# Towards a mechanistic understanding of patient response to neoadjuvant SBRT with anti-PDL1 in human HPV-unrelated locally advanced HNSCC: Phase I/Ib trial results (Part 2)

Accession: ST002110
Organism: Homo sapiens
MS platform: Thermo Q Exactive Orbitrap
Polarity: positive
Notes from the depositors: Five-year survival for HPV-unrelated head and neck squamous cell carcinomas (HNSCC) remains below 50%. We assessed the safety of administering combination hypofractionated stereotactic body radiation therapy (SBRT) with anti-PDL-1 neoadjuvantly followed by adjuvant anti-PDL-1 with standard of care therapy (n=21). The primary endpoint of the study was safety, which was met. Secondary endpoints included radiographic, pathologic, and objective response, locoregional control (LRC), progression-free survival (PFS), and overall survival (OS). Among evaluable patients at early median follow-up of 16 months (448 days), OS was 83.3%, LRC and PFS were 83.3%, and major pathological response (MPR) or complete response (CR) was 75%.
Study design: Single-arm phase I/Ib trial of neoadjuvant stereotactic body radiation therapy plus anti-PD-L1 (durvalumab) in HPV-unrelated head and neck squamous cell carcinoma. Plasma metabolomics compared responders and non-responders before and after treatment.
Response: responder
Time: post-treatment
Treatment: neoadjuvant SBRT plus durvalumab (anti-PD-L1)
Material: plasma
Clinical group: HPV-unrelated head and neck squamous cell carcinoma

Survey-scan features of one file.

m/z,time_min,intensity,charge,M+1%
116.070,0.60,7.5e5,-,-
307.953,0.60,7.4e5,-,-
344.875,0.60,7.0e5,-,-
82.019,0.60,6.2e5,-,-
259.937,0.60,6.0e5,-,-
181.028,0.60,5.8e5,-,-
464.872,0.60,5.7e5,-,-
81.014,0.60,5.6e5,-,-
72.009,0.60,5.6e5,-,-
140.002,0.60,5.3e5,-,-
97.534,0.60,5.2e5,-,-
147.990,0.60,5.1e5,-,-
453.889,0.60,5.0e5,-,-
362.886,0.60,4.6e5,-,-
474.833,0.60,4.5e5,-,-
168.010,0.60,4.5e5,-,-
213.018,0.60,4.1e5,-,-
180.044,0.60,3.9e5,-,-
79.018,0.61,2.0e7,-,-
350.892,0.61,3.4e6,1,5
152.947,0.61,3.3e6,-,-
282.904,0.61,3.2e6,1,6
193.974,0.61,2.7e6,-,-
156.077,0.61,2.7e6,1,7
88.023,0.61,2.5e6,-,-
418.879,0.61,2.3e6,-,-
486.866,0.61,1.8e6,-,-
480.849,0.61,9.4e5,-,-
548.837,0.61,7.9e5,-,-
91.524,0.61,6.7e5,-,-
402.901,0.61,6.4e5,-,-
109.042,0.61,5.5e5,-,-
104.523,0.61,4.9e5,-,-
470.889,0.61,4.6e5,-,-
288.921,0.62,1.1e7,1,3
220.934,0.62,9.8e6,1,3
111.039,0.62,9.7e6,-,-
272.944,0.62,1.4e6,1,16
554.854,0.62,1.0e6,-,-
170.957,0.62,8.7e5,-,-
622.841,0.62,8.4e5,-,-
204.957,0.62,8.2e5,-,-
111.541,0.62,8.1e5,-,-
100.033,0.62,7.8e5,-,-
690.829,0.62,6.8e5,-,-
758.816,0.62,5.4e5,-,-
356.909,0.62,4.0e6,1,5
424.896,0.62,3.7e6,1,6
492.883,0.62,2.5e6,1,9
304.895,0.62,2.4e6,-,-
560.871,0.62,1.9e6,-,-
628.858,0.62,1.6e6,1,9
696.845,0.62,1.2e6,1,14
440.870,0.62,1.2e6,-,-
372.883,0.62,1.1e6,-,-
508.857,0.62,9.5e5,-,-
764.833,0.62,9.0e5,-,-
340.931,0.62,7.0e5,-,-
408.919,0.62,6.7e5,-,-
832.820,0.62,5.6e5,-,-
712.820,0.62,5.4e5,-,-
576.845,0.62,5.3e5,-,-
644.832,0.62,5.2e5,-,-
780.807,0.62,3.9e5,-,-
185.115,0.63,1.6e6,1,9
170.092,0.63,1.3e6,1,8
169.095,0.63,5.5e5,-,-
900.808,0.63,4.0e5,-,-
191.076,0.63,1.2e6,-,-
189.160,0.63,1.1e6,-,-
906.825,0.63,1.1e6,-,-
177.061,0.63,8.6e5,-,-
135.003,0.63,6.0e5,-,-
974.812,0.63,4.9e5,-,-
327.051,0.63,4.8e5,-,-
642.862,0.63,4.6e5,-,-
710.849,0.63,4.3e5,-,-
226.951,0.64,8.3e7,1,3
90.977,0.64,5.2e7,1,1
242.925,0.64,3.6e7,1,3
158.964,0.64,2.5e7,1,2
362.926,0.64,1.5e7,1,6
430.913,0.64,1.4e7,1,6
378.900,0.64,8.4e6,1,5
446.887,0.64,7.9e6,1,6
498.900,0.64,7.8e6,1,8
294.939,0.64,7.4e6,1,4
258.899,0.64,6.1e6,-,-
566.888,0.64,5.7e6,1,10
106.950,0.64,5.5e6,-,-
310.912,0.64,5.4e6,1,5
174.938,0.64,5.1e6,-,-
514.874,0.64,4.7e6,-,-
634.875,0.64,4.6e6,1,9
582.862,0.64,3.5e6,1,9
702.863,0.64,3.5e6,1,11
650.849,0.64,3.1e6,1,11
718.837,0.64,2.6e6,1,12
770.850,0.64,2.6e6,1,11
394.874,0.64,2.3e6,-,-
786.824,0.64,2.3e6,-,-
462.861,0.64,2.0e6,-,-
838.837,0.64,1.9e6,1,13
854.812,0.64,1.6e6,-,-
175.119,0.64,1.6e6,-,-
326.886,0.64,1.5e6,-,-
530.848,0.64,1.2e6,-,-
666.823,0.64,9.9e5,-,-
598.836,0.64,9.8e5,-,-
200.040,0.64,8.4e5,-,-
922.799,0.64,8.3e5,-,-
734.811,0.64,8.3e5,-,-
260.897,0.64,7.8e5,-,-
802.798,0.64,7.0e5,-,-
274.873,0.64,6.8e5,-,-
178.059,0.64,6.6e5,-,-
870.786,0.64,6.2e5,-,-
132.003,0.64,5.5e5,-,-
124.923,0.64,5.3e5,-,-
676.856,0.64,5.0e5,-,-
778.837,0.64,4.2e5,-,-
218.100,0.64,5.5e6,1,7
122.924,0.64,4.5e6,-,-
352.897,0.64,3.9e6,-,-
420.884,0.64,3.6e6,-,-
234.074,0.64,3.1e6,1,7
368.871,0.64,2.7e6,-,-
436.858,0.64,2.5e6,-,-
692.833,0.64,1.3e6,-,-
190.912,0.64,1.1e6,-,-
760.820,0.64,1.1e6,-,-
255.977,0.64,7.5e5,-,-
301.141,0.64,6.5e5,1,20
828.807,0.64,6.2e5,-,-
896.795,0.64,4.3e5,-,-
216.923,0.65,1.9e7,-,-
232.896,0.65,1.2e7,-,-
218.920,0.65,6.3e6,-,-
234.894,0.65,4.2e6,-,-
284.910,0.65,1.7e6,-,-
148.935,0.65,1.4e6,-,-
354.894,0.65,1.2e6,-,-
120.003,0.65,9.1e5,-,-
104.107,0.65,2.5e7,1,5
80.948,0.65,1.5e7,-,-
96.922,0.65,7.1e6,-,-
191.040,0.65,7.0e6,1,5
82.945,0.65,5.6e6,-,-
206.894,0.65,2.9e6,-,-
112.896,0.65,2.7e6,-,-
98.919,0.65,2.2e6,-,-
208.891,0.65,1.8e6,-,-
207.014,0.65,1.7e6,-,-
134.019,0.65,1.3e6,-,-
114.893,0.65,7.7e5,-,-
150.014,0.65,6.7e5,-,-
177.025,0.65,4.6e5,-,-
162.112,0.66,1.9e8,1,8
90.055,0.66,1.6e7,-,-
147.076,0.66,1.2e7,1,5
196.118,0.66,9.1e6,1,6
219.026,0.66,8.9e6,1,7
130.050,0.66,7.1e6,1,6
169.058,0.66,4.7e6,1,6
120.065,0.66,3.7e6,1,4
256.820,0.66,2.7e6,-,-
138.906,0.66,2.3e6,-,-
198.862,0.66,2.3e6,-,-
254.823,0.66,2.2e6,-,-
196.865,0.66,2.1e6,-,-
164.029,0.66,1.6e6,-,-
272.794,0.66,1.6e6,-,-
140.903,0.66,1.5e6,-,-
258.817,0.66,1.4e6,-,-
270.797,0.66,1.4e6,-,-
214.836,0.66,1.3e6,-,-
212.839,0.66,1.3e6,-,-
76.039,0.66,1.3e6,-,-
169.986,0.66,9.3e5,-,-
176.103,0.66,8.7e5,-,-
274.791,0.66,8.3e5,-,-
248.998,0.66,7.9e5,-,-
185.032,0.66,7.6e5,-,-
102.055,0.66,7.6e5,-,-
200.859,0.66,7.1e5,-,-
148.004,0.66,7.0e5,-,-
510.816,0.66,7.0e5,-,-
154.880,0.66,6.7e5,-,-
164.930,0.66,6.2e5,-,-
106.050,0.66,5.8e5,-,-
151.048,0.66,5.7e5,-,-
492.845,0.66,5.6e5,-,-
163.110,0.66,5.4e5,-,-
306.957,0.66,4.5e5,-,-
286.771,0.66,4.0e5,-,-
180.003,0.66,3.9e5,-,-
203.052,0.66,6.8e7,1,6
114.066,0.66,3.8e7,1,4
383.115,0.66,6.8e6,1,15
76.076,0.66,5.8e6,-,-
